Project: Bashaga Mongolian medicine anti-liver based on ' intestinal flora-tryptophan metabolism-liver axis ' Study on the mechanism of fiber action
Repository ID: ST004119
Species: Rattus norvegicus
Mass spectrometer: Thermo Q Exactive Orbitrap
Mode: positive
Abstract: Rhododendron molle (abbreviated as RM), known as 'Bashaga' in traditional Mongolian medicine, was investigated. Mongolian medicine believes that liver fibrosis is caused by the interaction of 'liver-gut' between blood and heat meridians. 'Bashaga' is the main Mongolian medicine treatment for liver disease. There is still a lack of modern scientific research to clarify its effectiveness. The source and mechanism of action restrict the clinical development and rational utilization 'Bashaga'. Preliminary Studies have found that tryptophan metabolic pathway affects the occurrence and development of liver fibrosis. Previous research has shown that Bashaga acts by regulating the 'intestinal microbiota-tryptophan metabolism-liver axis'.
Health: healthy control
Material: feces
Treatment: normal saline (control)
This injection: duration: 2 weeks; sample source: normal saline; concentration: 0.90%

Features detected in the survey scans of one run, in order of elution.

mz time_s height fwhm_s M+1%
371.241 634 4.2e5 24 -
493.254 634 3.4e5 26 -
385.258 634 2.9e5 23 -
406.330 634 2.7e5 28 -
293.211 634 2.3e5 21 -
200.228 636 1.7e6 66 -
293.248 636 1.6e6 9 -
504.307 636 1.5e6 17 70
479.314 636 1.2e6 11 28
523.862 636 9.4e5 9 68
826.590 636 4.6e5 11 -
235.133 636 4.5e5 26 -
208.021 636 3.9e5 51 -
378.194 636 3.1e5 9 -
471.300 636 2.9e5 28 -
316.184 636 2.9e5 32 -
642.871 636 1.4e5 15 -
113.964 638 2.3e6 62 -
417.369 638 1.4e6 21 -
469.345 638 8.2e5 9 -
782.564 638 8.0e5 11 -
479.350 638 7.5e5 13 -
179.986 638 6.4e5 60 -
473.346 638 5.9e5 26 -
130.534 638 5.7e5 60 -
153.011 638 4.6e5 73 -
457.368 638 4.3e5 15 -
418.270 638 3.8e5 11 -
111.985 638 3.6e5 51 -
297.242 638 3.3e5 17 -
717.396 638 2.8e5 41 -
670.364 638 2.7e5 51 -
302.186 638 2.6e5 21 -
130.967 638 2.4e5 40 -
148.994 638 2.2e5 13 -
805.485 638 2.1e5 17 -
433.368 640 1.5e6 19 32
369.262 640 1.3e6 6 -
364.306 640 1.2e6 9 -
185.008 640 4.7e5 67 -
